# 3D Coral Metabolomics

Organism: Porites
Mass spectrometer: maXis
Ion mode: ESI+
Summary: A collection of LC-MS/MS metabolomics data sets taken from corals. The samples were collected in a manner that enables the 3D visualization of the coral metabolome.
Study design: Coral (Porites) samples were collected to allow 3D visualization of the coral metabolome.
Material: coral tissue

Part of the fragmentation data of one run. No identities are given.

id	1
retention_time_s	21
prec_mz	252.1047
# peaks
78.882,0.06|93.058,0.04|94.025,0.04|97.993,0.04|
117.042,0.04|119.024,0.20|122.048,0.04|134.095,0.05|
135.877,0.03|136.052,1.00|137.034,0.08|137.055,0.11|
152.011,0.04|205.146,0.04|224.113,0.05|239.151,0.04
$$$$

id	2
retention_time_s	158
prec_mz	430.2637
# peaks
93.063,0.08|108.041,0.07|112.041,0.08|117.066,0.07|
130.045,0.10|143.112,0.07|169.140,0.09|173.118,0.08|
179.232,0.07|183.107,0.08|185.162,0.07|197.161,0.07|
199.148,0.08|201.116,0.13|205.140,0.07|212.134,0.07|
215.121,0.08|225.103,0.14|227.083,1.00|228.086,0.15|
229.085,0.12|328.187,0.07
$$$$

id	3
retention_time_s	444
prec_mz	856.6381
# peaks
46.013,0.05|104.094,0.06|169.026,0.06|255.207,0.06|
273.906,0.06|288.117,0.06|291.196,0.06|346.786,0.07|
347.186,0.05|367.151,0.06|451.258,0.06|473.299,0.17|
509.300,0.06|515.281,0.05|517.296,0.05|525.320,0.07|
529.324,0.07|531.351,0.11|532.373,1.00|533.377,0.37|
554.346,0.06|717.284,0.06
$$$$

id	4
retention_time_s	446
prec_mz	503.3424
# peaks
97.085,0.22|97.103,0.13|104.956,0.31|119.093,0.18|
122.968,0.22|129.061,0.16|144.101,0.16|165.085,0.13|
165.144,0.13|171.112,0.17|175.062,0.13|197.022,0.13|
251.170,0.14|288.353,0.14|296.149,0.13|329.241,0.21|
422.324,0.12|423.337,0.14|448.309,0.12|486.332,0.17|
501.330,0.14|503.342,1.00
$$$$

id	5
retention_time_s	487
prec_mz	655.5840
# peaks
107.043,0.10|111.035,0.10|130.990,0.09|147.107,0.09|
160.086,0.09|187.020,0.09|226.024,0.13|226.099,0.11|
230.122,0.09|247.232,0.09|251.139,0.10|311.126,0.09|
317.144,0.09|337.100,0.46|337.272,0.16|338.276,0.11|
339.285,1.00|340.283,0.09|351.223,0.10|354.135,0.10|
509.260,0.10|653.438,0.15
$$$$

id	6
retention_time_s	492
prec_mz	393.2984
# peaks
95.071,0.19|107.039,0.16|134.983,0.16|135.106,0.17|
143.084,0.27|174.982,0.20|183.107,0.22|190.053,0.18|
193.115,1.00|193.151,0.16|194.119,0.25|197.129,0.19|
205.151,0.34|209.124,0.32|213.149,0.17|221.151,0.17|
227.139,0.23|253.197,0.17|279.208,0.20|291.227,0.43|
307.127,0.19|375.287,0.22
$$$$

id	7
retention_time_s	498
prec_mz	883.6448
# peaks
151.066,0.14|191.107,0.17|192.106,0.12|213.141,0.14|
214.163,0.12|238.122,0.13|256.291,0.13|257.218,0.19|
274.248,0.13|284.163,0.13|321.209,0.15|381.298,0.20|
407.332,0.14|446.653,0.12|451.299,0.14|453.315,1.00|
454.324,0.31|455.321,0.15|455.370,0.12|527.345,0.13|
761.483,0.13|881.568,0.14
$$$$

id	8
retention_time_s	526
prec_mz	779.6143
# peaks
95.040,0.10|135.071,0.08|163.139,0.10|169.073,0.09|
184.062,0.14|203.106,0.09|239.116,0.09|289.069,0.09|
347.226,0.09|356.169,0.10|361.301,0.09|365.264,0.09|
379.280,1.00|380.287,0.38|381.294,0.20|391.313,0.15|
401.227,0.10|418.334,0.09|427.361,0.11|442.336,0.09|
569.238,0.08|611.400,0.09
$$$$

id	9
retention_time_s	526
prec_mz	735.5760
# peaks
83.070,0.16|177.104,0.17|196.865,0.15|284.243,0.15|
295.981,0.15|331.209,0.16|337.103,0.46|338.096,0.18|
357.876,0.18|359.866,0.26|362.829,0.44|364.825,0.16|
365.781,0.22|369.784,0.16|379.282,1.00|380.283,0.20|
381.295,0.28|401.267,0.29|406.477,0.18|415.829,0.21|
428.185,0.15|733.484,0.24
$$$$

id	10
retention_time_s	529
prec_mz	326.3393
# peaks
77.023,0.13|88.097,0.13|102.081,0.09|110.094,0.14|
116.093,0.12|140.101,0.14|149.081,0.12|163.101,0.09|
172.116,0.11|172.163,0.09|173.087,0.10|183.971,0.09|
184.195,0.13|187.186,0.17|205.126,0.12|235.122,0.09|
241.069,0.13|256.258,0.74|257.260,0.24|283.118,0.10|
284.287,0.12|326.340,1.00
$$$$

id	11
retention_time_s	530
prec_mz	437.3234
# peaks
105.062,0.10|107.041,0.07|111.088,0.08|112.991,0.17|
120.078,0.08|125.050,0.07|135.108,0.08|142.882,0.10|
145.084,0.10|149.016,0.07|149.057,0.07|165.062,0.08|
200.151,0.08|207.092,0.07|214.088,0.09|214.247,0.08|
243.285,0.07|261.035,0.08|271.316,0.07|329.272,0.08|
419.355,0.07|437.320,1.00
$$$$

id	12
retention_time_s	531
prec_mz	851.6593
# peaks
151.081,0.06|207.110,0.06|221.028,0.05|255.048,0.05|
269.084,0.05|303.263,0.05|325.364,0.05|327.166,0.05|
365.302,0.05|367.317,0.10|371.399,0.05|427.353,0.05|
437.324,1.00|437.383,0.13|438.327,0.16|438.390,0.05|
438.506,0.05|439.328,0.07|507.397,0.05|569.348,0.05|
790.437,0.05|820.369,0.05
$$$$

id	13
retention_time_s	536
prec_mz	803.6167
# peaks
129.045,0.06|133.096,0.03|144.993,0.03|167.019,0.03|
169.024,0.04|184.066,0.06|211.039,0.04|355.135,0.04|
391.280,0.05|393.296,1.00|394.300,0.30|395.308,0.05|
402.237,0.03|405.290,0.05|433.258,0.03|434.269,0.04|
435.265,0.03|435.315,0.05|437.324,0.19|438.007,0.04|
726.534,0.04|799.606,0.03
$$$$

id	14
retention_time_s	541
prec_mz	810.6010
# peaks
103.992,0.09|109.052,0.09|155.905,0.10|175.125,0.10|
184.067,1.00|185.070,0.17|189.122,0.10|199.165,0.10|
251.148,0.12|261.163,0.12|273.235,0.11|337.100,0.10|
338.155,0.11|351.130,0.10|393.291,0.13|423.325,0.11|
485.311,0.12|554.359,0.11|593.455,0.11|597.180,0.10|
791.604,0.10|810.608,0.25
$$$$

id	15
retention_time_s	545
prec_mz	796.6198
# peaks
65.940,0.07|157.082,0.07|165.860,0.07|169.029,0.07|
184.066,1.00|192.009,0.07|204.080,0.07|292.232,0.07|
305.201,0.06|307.055,0.06|374.259,0.07|407.306,0.15|
409.318,0.07|413.264,0.13|415.278,0.09|432.719,0.07|
505.372,0.07|651.371,0.07|736.406,0.07|743.023,0.07|
794.548,0.08|796.617,0.20
$$$$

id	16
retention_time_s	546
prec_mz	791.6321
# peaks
123.072,0.12|126.097,0.17|184.067,0.38|184.098,0.11|
194.990,0.12|196.110,0.12|221.117,0.12|241.091,0.11|
247.079,0.13|256.813,0.11|297.194,0.13|349.267,0.12|
364.281,0.12|389.258,0.11|403.262,0.12|407.311,1.00|
408.315,0.40|409.325,0.15|427.269,0.12|510.832,0.14|
533.287,0.11|697.495,0.11
$$$$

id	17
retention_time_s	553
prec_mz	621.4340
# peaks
80.935,0.08|107.956,0.08|121.089,0.07|131.074,0.08|
143.079,0.09|145.091,0.08|146.058,0.08|151.073,0.08|
162.094,0.08|163.065,0.08|187.072,0.10|291.199,0.10|
323.194,0.08|328.300,0.09|393.299,0.23|450.321,0.12|
451.320,0.08|481.331,0.07|574.415,0.07|603.420,0.14|
619.417,0.08|621.435,1.00
$$$$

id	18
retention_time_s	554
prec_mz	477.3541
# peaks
79.919,0.31|83.072,0.18|98.054,0.16|109.058,0.17|
123.035,0.18|136.993,0.15|145.053,0.14|167.031,0.19|
171.108,0.16|193.085,0.17|213.007,0.18|229.149,0.15|
253.108,0.15|261.093,0.15|313.261,0.22|333.202,0.18|
336.140,0.15|344.188,0.17|397.328,0.16|445.267,0.19|
462.405,0.18|477.353,1.00
$$$$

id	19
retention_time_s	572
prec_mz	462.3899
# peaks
50.988,0.76|102.053,0.49|168.030,0.60|171.118,0.60|
172.118,0.65|175.104,1.00|177.083,0.53|198.856,0.77|
208.887,0.51|226.072,0.63|242.281,0.96|279.108,0.60|
282.112,0.61|298.167,0.61|306.240,0.56|314.790,0.52|
335.109,0.54|401.292,0.72|411.321,0.58|419.351,0.55|
426.164,0.52|462.394,0.72
$$$$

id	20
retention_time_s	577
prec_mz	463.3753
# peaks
123.032,0.90|127.060,0.80|139.067,0.71|145.057,0.99|
165.044,0.73|175.138,0.73|192.896,0.74|196.851,0.73|
210.184,0.91|218.082,0.90|249.977,0.76|254.121,1.00|
256.283,0.71|280.195,0.76|289.928,0.83|319.210,0.80|
360.186,0.73|397.354,0.79|403.340,0.87|407.302,0.79|
408.326,0.91|418.377,0.90
$$$$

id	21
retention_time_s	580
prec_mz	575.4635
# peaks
108.041,0.07|123.037,0.07|125.047,0.09|149.052,0.08|
166.092,0.07|183.072,0.08|197.075,0.07|198.097,0.07|
254.820,0.08|257.176,0.09|318.239,0.08|422.973,0.07|
451.319,0.07|455.255,0.08|517.397,0.08|518.243,0.07|
555.455,0.07|558.466,0.07|560.422,0.08|573.445,0.23|
573.495,0.07|575.464,1.00
$$$$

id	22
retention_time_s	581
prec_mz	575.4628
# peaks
123.070,0.10|123.931,0.10|149.078,0.09|181.076,0.10|
184.881,0.10|185.089,0.11|187.096,0.11|218.179,0.09|
223.110,0.09|226.873,0.10|267.215,0.09|339.279,0.10|
343.811,0.09|357.325,0.09|372.163,0.10|401.327,0.09|
458.173,0.09|477.143,0.11|528.435,0.09|573.449,0.39|
573.522,0.09|575.465,1.00
$$$$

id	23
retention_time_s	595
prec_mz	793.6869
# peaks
97.053,0.03|107.074,0.03|109.050,0.04|138.096,0.03|
184.067,0.20|185.068,0.03|214.131,0.03|273.139,0.03|
289.762,0.03|299.246,0.05|313.250,0.05|347.122,0.03|
396.931,0.03|397.344,1.00|398.348,0.32|399.243,0.03|
399.352,0.07|455.243,0.03|647.464,0.03|676.463,0.04|
678.443,0.03|791.425,0.03
$$$$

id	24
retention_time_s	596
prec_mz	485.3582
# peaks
80.937,0.09|101.051,0.09|107.960,0.11|110.880,0.10|
122.048,0.10|129.056,0.09|137.121,0.08|138.898,0.09|
162.038,0.08|179.056,0.10|195.815,0.09|197.088,0.08|
206.882,0.08|311.111,0.10|330.821,0.12|379.789,0.10|
398.350,0.09|423.193,0.09|427.293,0.10|448.304,0.09|
482.512,0.09|485.359,1.00
$$$$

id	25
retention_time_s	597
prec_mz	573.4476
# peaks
168.048,0.11|173.098,0.11|176.066,0.11|177.051,0.12|
180.053,0.12|181.105,0.13|183.096,0.11|193.068,0.11|
196.857,0.13|203.095,0.11|209.068,0.12|237.125,0.12|
244.844,0.17|256.259,0.11|315.192,0.14|373.305,0.12|
415.201,0.12|443.346,0.49|444.340,0.23|539.349,0.13|
571.433,0.21|573.448,1.00
$$$$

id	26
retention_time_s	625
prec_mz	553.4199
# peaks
93.059,0.14|107.080,0.08|109.032,0.10|110.058,0.07|
119.074,0.10|125.049,0.08|131.069,0.08|179.130,0.08|
215.164,0.08|229.194,0.10|257.188,0.07|288.152,0.08|
291.228,0.07|348.396,0.12|357.065,0.08|377.281,0.07|
403.309,0.15|445.265,0.08|494.160,0.08|550.626,0.11|
551.619,0.15|553.417,1.00
$$$$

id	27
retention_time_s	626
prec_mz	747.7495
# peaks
196.862,0.25|256.814,0.27|312.777,0.31|314.774,0.26|
369.773,0.39|370.735,0.33|371.776,0.44|372.734,1.00|
374.729,0.56|376.726,0.22|378.716,0.25|422.784,0.22|
424.771,0.23|425.740,0.40|427.732,0.72|428.696,0.83|
430.690,0.68|432.688,0.34|434.685,0.23|476.742,0.24|
477.784,0.23|483.708,0.24
$$$$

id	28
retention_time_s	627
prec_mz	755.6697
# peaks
151.098,0.12|254.816,0.14|256.820,0.12|361.269,0.15|
370.743,0.18|372.734,0.20|374.733,0.25|376.728,0.20|
378.720,0.17|394.247,0.12|428.698,0.21|430.696,0.43|
432.693,0.71|434.689,0.43|436.686,0.15|483.698,0.16|
485.694,0.17|486.652,0.30|487.693,0.21|488.653,1.00|
518.159,0.13|543.651,0.16
$$$$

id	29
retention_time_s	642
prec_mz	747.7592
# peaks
196.856,0.21|198.858,0.22|254.819,0.21|256.819,0.20|
314.769,0.20|316.776,0.19|367.782,0.25|369.777,0.39|
370.740,0.71|371.784,0.16|372.737,0.79|374.735,0.96|
422.783,0.40|423.749,0.22|425.736,0.33|427.735,0.57|
428.699,1.00|430.696,0.65|432.695,0.34|480.735,0.22|
481.705,0.23|483.702,0.32
$$$$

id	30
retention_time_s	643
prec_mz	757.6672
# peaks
138.896,0.12|191.134,0.11|254.819,0.21|256.817,0.42|
258.814,0.19|370.743,0.15|372.735,0.18|374.734,0.15|
376.731,0.14|385.760,0.11|430.694,0.25|432.691,0.46|
434.688,0.28|436.687,0.11|486.665,0.16|487.696,0.21|
488.656,0.63|490.650,1.00|544.611,0.14|545.652,0.11|
546.613,0.27|548.615,0.17
$$$$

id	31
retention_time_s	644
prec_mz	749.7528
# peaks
117.985,0.16|312.775,0.17|318.769,0.16|361.270,0.27|
369.786,0.17|370.741,0.21|372.735,0.72|374.734,0.54|
376.730,0.19|425.743,0.30|427.738,0.34|428.699,0.54|
429.731,0.29|430.695,1.00|431.723,0.19|432.697,0.20|
478.742,0.18|480.736,0.26|482.752,0.19|483.698,0.17|
484.744,0.17|486.657,0.23
$$$$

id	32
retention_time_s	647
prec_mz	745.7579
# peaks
140.893,0.19|184.066,0.24|256.812,0.24|258.814,0.21|
314.776,0.19|316.777,0.47|364.820,0.19|367.780,0.65|
369.774,0.53|369.857,0.17|370.741,0.47|372.736,1.00|
374.734,0.34|425.737,0.44|427.741,0.28|428.698,0.29|
429.726,0.40|430.693,0.50|445.720,0.16|478.734,0.31|
478.745,0.19|480.506,0.16
$$$$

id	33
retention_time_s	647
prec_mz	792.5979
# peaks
103.037,0.13|165.086,0.14|168.032,0.11|184.067,0.14|
191.021,0.11|196.854,0.20|228.016,0.11|256.825,0.12|
312.780,0.14|383.311,0.11|392.709,0.11|401.754,0.11|
432.693,0.11|453.840,0.11|457.710,0.11|532.965,0.15|
550.341,0.11|559.466,0.14|672.981,0.11|675.949,0.12|
733.510,0.12|792.592,1.00
$$$$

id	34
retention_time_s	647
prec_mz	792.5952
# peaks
98.904,0.11|148.812,0.13|196.868,0.14|198.851,0.11|
203.997,0.12|265.036,0.16|314.705,0.15|384.986,0.11|
385.146,0.17|397.767,0.12|417.723,0.11|430.685,0.12|
432.284,0.12|490.662,0.17|550.592,0.12|557.029,0.14|
559.500,0.11|575.644,0.14|608.189,0.13|651.019,0.12|
675.463,0.14|792.589,1.00
$$$$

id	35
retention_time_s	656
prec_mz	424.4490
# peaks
130.083,0.08|135.105,0.11|152.985,0.08|163.942,0.10|
184.881,0.10|190.036,0.07|200.195,0.17|201.197,0.08|
214.107,0.10|237.067,0.10|242.283,0.09|247.162,0.08|
256.257,0.24|257.258,0.09|295.181,0.12|300.278,0.10|
312.311,0.07|327.082,0.10|376.167,0.09|387.158,0.08|
391.236,0.10|424.451,1.00
$$$$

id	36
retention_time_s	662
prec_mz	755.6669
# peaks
166.062,0.13|198.855,0.12|219.838,0.13|243.210,0.13|
254.818,0.20|258.816,0.15|297.217,0.12|361.269,0.15|
372.730,0.13|374.737,0.31|376.730,0.25|429.735,0.21|
430.696,0.62|432.688,0.77|434.687,1.00|436.683,0.24|
483.697,0.17|485.697,0.20|486.656,0.13|488.654,0.92|
494.215,0.14|546.617,0.30
$$$$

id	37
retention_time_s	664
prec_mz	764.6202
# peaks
196.855,0.28|254.823,0.29|256.815,0.33|258.809,0.32|
312.780,0.28|362.828,0.19|370.744,0.31|376.738,0.20|
428.698,0.26|430.702,0.37|432.691,0.35|434.689,0.38|
486.659,0.21|488.659,0.24|490.653,0.37|492.651,0.24|
546.615,0.57|548.607,0.52|550.611,1.00|552.606,0.45|
604.576,0.48|608.565,0.21
$$$$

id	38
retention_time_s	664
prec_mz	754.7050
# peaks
196.857,0.16|254.823,0.26|256.814,0.32|258.817,0.25|
272.211,0.17|314.779,0.35|370.737,0.17|372.734,0.21|
374.734,0.42|376.729,0.24|428.697,0.28|430.699,1.00|
432.693,0.82|434.691,0.89|436.689,0.25|486.656,0.53|
487.697,0.24|488.657,0.95|490.652,0.95|543.645,0.26|
546.615,0.25|752.542,0.24
$$$$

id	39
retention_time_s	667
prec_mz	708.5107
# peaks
140.977,0.14|175.088,0.10|185.021,0.10|309.823,0.12|
314.779,0.14|349.199,0.12|363.177,0.10|495.266,0.75|
496.273,0.15|525.993,0.10|551.329,1.00|552.328,0.44|
553.340,0.24|591.517,0.15|595.505,0.10|607.392,0.73|
608.389,0.43|609.411,0.25|663.453,0.98|663.945,0.10|
664.449,0.61|665.467,0.22
$$$$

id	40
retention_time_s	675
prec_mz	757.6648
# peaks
96.907,0.10|254.818,0.28|256.818,0.16|331.911,0.09|
372.745,0.14|374.732,0.13|381.759,0.12|428.698,0.19|
430.697,0.14|432.688,0.29|434.688,0.54|436.685,0.20|
485.706,0.09|486.656,0.12|488.653,0.29|489.688,0.10|
490.651,1.00|543.653,0.10|544.618,0.27|545.651,0.09|
546.611,0.09|548.608,0.18
$$$$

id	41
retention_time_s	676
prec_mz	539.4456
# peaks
97.058,0.13|114.900,0.13|117.058,0.14|119.072,0.14|
121.093,0.13|123.033,0.13|133.090,0.18|190.124,0.14|
198.860,0.14|233.016,0.15|254.821,0.15|256.291,0.15|
268.120,0.16|282.274,0.64|299.298,0.15|340.147,0.14|
362.917,0.13|367.171,0.16|401.074,0.14|441.278,0.14|
537.262,0.14|539.443,1.00
$$$$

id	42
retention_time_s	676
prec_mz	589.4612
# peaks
168.025,0.14|180.029,0.12|216.825,0.12|249.265,0.13|
251.004,0.14|251.146,0.14|258.827,0.13|260.070,0.12|
267.174,0.15|295.145,0.12|327.235,0.27|475.335,0.15|
485.479,0.16|511.229,0.12|512.065,0.13|544.533,0.14|
563.435,0.14|570.516,0.15|586.530,0.15|586.615,0.13|
587.554,0.57|589.457,1.00
$$$$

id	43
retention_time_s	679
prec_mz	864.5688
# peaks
211.033,0.08|258.814,0.11|318.980,0.09|319.218,0.08|
343.863,0.08|409.255,0.09|428.703,0.10|431.106,0.08|
432.700,0.10|440.168,0.09|459.694,0.10|488.667,0.12|
533.359,0.10|565.558,0.08|581.376,0.11|590.577,0.16|
692.666,0.08|797.542,0.08|806.414,0.10|806.619,1.00|
807.611,0.56|808.604,0.12
$$$$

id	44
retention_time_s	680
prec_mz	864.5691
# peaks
128.039,0.07|182.038,0.07|233.169,0.07|256.813,0.09|
314.776,0.09|349.203,0.06|430.696,0.09|432.687,0.09|
488.664,0.09|510.611,0.07|590.590,0.06|596.606,0.07|
598.613,0.12|598.620,0.07|608.578,0.07|646.546,0.07|
805.630,0.07|806.613,1.00|807.612,0.48|808.047,0.06|
808.616,0.16|811.735,0.06
$$$$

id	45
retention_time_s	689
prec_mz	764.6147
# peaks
196.858,0.28|254.818,1.00|256.816,0.31|258.816,0.32|
372.731,0.41|374.729,0.51|388.716,0.35|390.705,0.25|
428.699,0.31|430.693,0.29|432.690,0.45|444.661,0.39|
486.659,0.29|488.653,0.58|490.650,0.38|544.606,0.25|
546.607,0.36|548.610,0.64|550.606,0.80|552.604,0.56|
554.587,0.26|606.571,0.43
$$$$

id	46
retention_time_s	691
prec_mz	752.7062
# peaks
138.901,0.23|191.084,0.12|203.179,0.14|229.196,0.14|
230.163,0.15|254.816,0.32|256.813,0.25|314.774,0.21|
316.773,0.15|372.734,0.33|374.731,0.31|376.726,0.34|
428.696,0.27|430.695,1.00|432.691,0.83|434.687,0.26|
481.704,0.13|483.698,0.15|485.694,0.25|486.658,0.28|
488.654,0.63|538.703,0.15
$$$$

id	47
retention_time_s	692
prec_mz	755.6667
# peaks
90.112,0.14|254.822,0.33|256.818,0.44|326.889,0.15|
370.732,0.19|372.741,0.15|374.732,0.34|428.697,0.22|
430.696,0.61|432.692,1.00|434.688,0.78|436.687,0.21|
484.738,0.16|485.701,0.24|486.659,0.45|487.696,0.27|
488.651,0.92|490.653,0.91|543.656,0.24|544.618,0.24|
546.618,0.31|699.002,0.14
$$$$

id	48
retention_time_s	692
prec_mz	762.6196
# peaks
124.075,0.20|254.822,0.31|256.818,0.38|258.813,0.28|
287.132,0.19|314.778,0.33|338.685,0.22|374.731,0.20|
374.782,0.19|376.739,0.22|428.699,0.24|430.697,0.52|
432.690,0.37|486.662,0.19|488.660,0.48|544.613,0.49|
546.613,0.83|548.612,1.00|550.607,0.51|552.607,0.46|
602.584,0.25|604.579,0.31
$$$$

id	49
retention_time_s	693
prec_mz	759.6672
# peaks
196.862,0.19|254.818,0.16|256.818,0.51|258.818,0.24|
312.779,0.17|314.781,0.18|370.740,0.16|372.733,0.18|
428.698,0.30|430.695,0.36|432.695,0.48|433.828,0.14|
434.688,0.36|436.692,0.19|486.676,0.14|488.654,0.69|
490.654,1.00|544.620,0.19|546.611,0.71|548.613,0.36|
550.613,0.17|700.587,0.14
$$$$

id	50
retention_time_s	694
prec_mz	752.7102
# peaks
103.978,0.13|254.825,0.20|256.817,0.19|258.814,0.22|
312.779,0.19|361.276,0.16|370.734,0.12|372.735,0.15|
374.734,0.26|376.730,0.33|425.741,0.13|428.703,0.20|
429.734,0.17|430.694,1.00|432.695,0.83|434.689,0.39|
482.740,0.16|483.701,0.18|485.696,0.39|486.660,0.34|
488.655,0.38|490.654,0.35
$$$$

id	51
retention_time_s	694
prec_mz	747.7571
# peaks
196.857,0.18|254.819,0.33|256.816,0.33|314.781,0.27|
316.773,0.24|367.781,0.24|369.779,0.31|370.743,0.46|
372.736,1.00|374.737,0.42|376.732,0.19|376.798,0.16|
425.738,0.43|427.738,0.41|428.699,0.60|429.731,0.21|
430.699,0.72|432.688,0.40|480.739,0.23|481.710,0.23|
482.769,0.20|483.703,0.24
$$$$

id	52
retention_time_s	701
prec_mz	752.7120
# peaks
80.933,0.21|233.020,0.24|256.812,0.34|314.774,0.36|
370.735,0.24|372.733,0.37|374.732,0.56|376.730,0.73|
425.732,0.22|428.699,0.56|429.732,0.30|430.694,0.99|
432.692,1.00|434.689,0.40|485.704,0.35|486.657,0.47|
487.682,0.21|487.709,0.33|488.656,0.94|490.656,0.28|
540.715,0.23|541.653,0.24
$$$$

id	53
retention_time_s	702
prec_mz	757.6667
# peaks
198.857,0.19|256.816,0.53|258.810,0.22|312.775,0.20|
372.737,0.31|374.730,0.33|376.732,0.24|428.698,0.20|
430.694,0.45|432.693,0.44|434.693,0.33|436.689,0.22|
438.752,0.20|485.691,0.32|487.697,0.28|488.652,1.00|
492.652,0.86|492.732,0.20|544.620,0.29|545.652,0.21|
546.621,0.42|548.617,0.33
$$$$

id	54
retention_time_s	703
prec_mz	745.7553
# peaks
120.955,0.13|198.859,0.14|254.817,0.38|256.816,0.13|
314.777,0.20|316.771,0.26|326.128,0.13|369.778,0.56|
370.740,0.13|371.773,0.27|372.736,1.00|374.733,0.42|
420.776,0.17|422.779,0.14|423.741,0.17|424.773,0.14|
425.741,0.54|427.735,0.43|428.700,0.23|430.695,0.29|
478.745,0.14|481.703,0.13
$$$$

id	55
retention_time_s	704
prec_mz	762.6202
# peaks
168.043,0.18|254.818,0.25|256.813,0.44|258.816,0.21|
370.737,0.18|372.743,0.25|428.695,0.26|430.692,0.50|
432.690,0.39|434.688,0.42|452.401,0.18|488.656,0.49|
490.652,0.83|494.714,0.21|534.397,0.17|546.613,0.55|
548.611,1.00|550.603,0.97|552.602,0.30|602.578,0.24|
604.578,0.19|606.571,0.22
$$$$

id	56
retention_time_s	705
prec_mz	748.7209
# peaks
196.857,0.31|254.824,0.20|256.815,0.23|318.776,0.17|
337.158,0.18|364.277,0.19|367.776,0.25|370.739,0.24|
372.735,1.00|374.734,0.49|376.730,0.69|378.741,0.22|
392.311,0.18|425.740,0.37|427.736,0.44|428.701,0.75|
429.730,0.23|430.696,0.82|432.691,0.59|480.737,0.25|
485.690,0.19|486.663,0.18
$$$$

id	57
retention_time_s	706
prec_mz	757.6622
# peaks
254.814,0.17|256.815,0.49|258.817,0.23|312.776,0.31|
318.841,0.16|372.734,0.16|374.740,0.19|376.723,0.17|
428.693,0.18|430.693,0.60|432.692,0.48|434.687,0.59|
436.686,0.18|483.709,0.17|485.691,0.23|486.654,0.24|
487.691,0.27|488.655,1.00|490.650,0.95|492.651,0.55|
546.618,0.59|548.610,0.44
$$$$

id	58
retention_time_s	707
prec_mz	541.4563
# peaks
80.931,0.11|82.934,0.11|93.059,0.16|104.000,0.13|
124.075,0.12|124.925,0.12|196.854,0.12|198.855,0.12|
228.078,0.14|249.154,0.12|254.869,0.15|277.099,0.13|
282.274,0.15|314.775,0.12|319.228,0.13|337.098,0.11|
355.101,0.12|367.169,0.13|391.197,0.13|398.123,0.14|
444.214,0.11|541.456,1.00
$$$$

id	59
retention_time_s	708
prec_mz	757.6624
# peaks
196.853,0.20|198.855,0.28|254.821,0.13|256.816,0.17|
314.776,0.34|350.945,0.13|370.739,0.15|372.734,0.42|
374.735,0.27|428.693,0.27|430.694,0.87|432.690,0.54|
434.688,0.40|436.696,0.15|485.696,0.17|486.659,0.23|
486.697,0.19|488.654,1.00|544.611,0.18|546.612,0.69|
548.607,0.33|642.518,0.13
$$$$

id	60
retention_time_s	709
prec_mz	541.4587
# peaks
107.954,0.08|121.069,0.10|137.044,0.09|166.172,0.07|
209.065,0.07|212.838,0.07|217.114,0.08|223.874,0.08|
226.048,0.09|245.104,0.07|265.097,0.10|282.287,0.15|
301.268,0.08|351.394,0.10|358.766,0.08|371.157,0.07|
393.339,0.08|449.243,0.07|464.265,0.07|483.268,0.08|
538.617,0.09|541.456,1.00
$$$$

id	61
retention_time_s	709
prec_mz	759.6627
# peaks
198.857,0.28|254.822,0.60|256.812,0.51|258.811,0.26|
270.138,0.22|270.795,0.21|314.771,0.23|370.736,0.33|
372.743,0.39|374.732,0.31|376.725,0.43|428.705,0.46|
430.690,0.64|432.693,0.52|434.689,0.93|436.688,0.38|
486.657,0.26|490.653,0.89|544.608,0.33|546.610,1.00|
548.609,0.75|550.601,0.39
$$$$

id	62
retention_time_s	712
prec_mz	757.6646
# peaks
99.068,0.10|196.855,0.14|254.817,0.26|256.813,0.22|
258.807,0.14|332.233,0.10|372.735,0.26|374.734,0.36|
428.701,0.18|430.695,0.19|432.689,0.26|434.689,0.29|
436.693,0.11|438.684,0.11|486.658,0.34|487.683,0.15|
488.651,0.74|489.689,0.12|490.653,1.00|543.656,0.12|
544.613,0.12|546.611,0.28
$$$$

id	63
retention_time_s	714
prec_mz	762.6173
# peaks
196.858,0.11|254.817,0.17|256.814,0.30|312.780,0.09|
318.772,0.13|370.737,0.19|372.741,0.17|376.722,0.10|
428.702,0.13|430.693,0.18|432.691,0.57|434.685,0.18|
448.664,0.09|488.658,0.20|491.689,0.12|544.621,0.16|
546.615,0.20|548.609,1.00|550.606,0.28|552.609,0.27|
604.570,0.25|606.568,0.09
$$$$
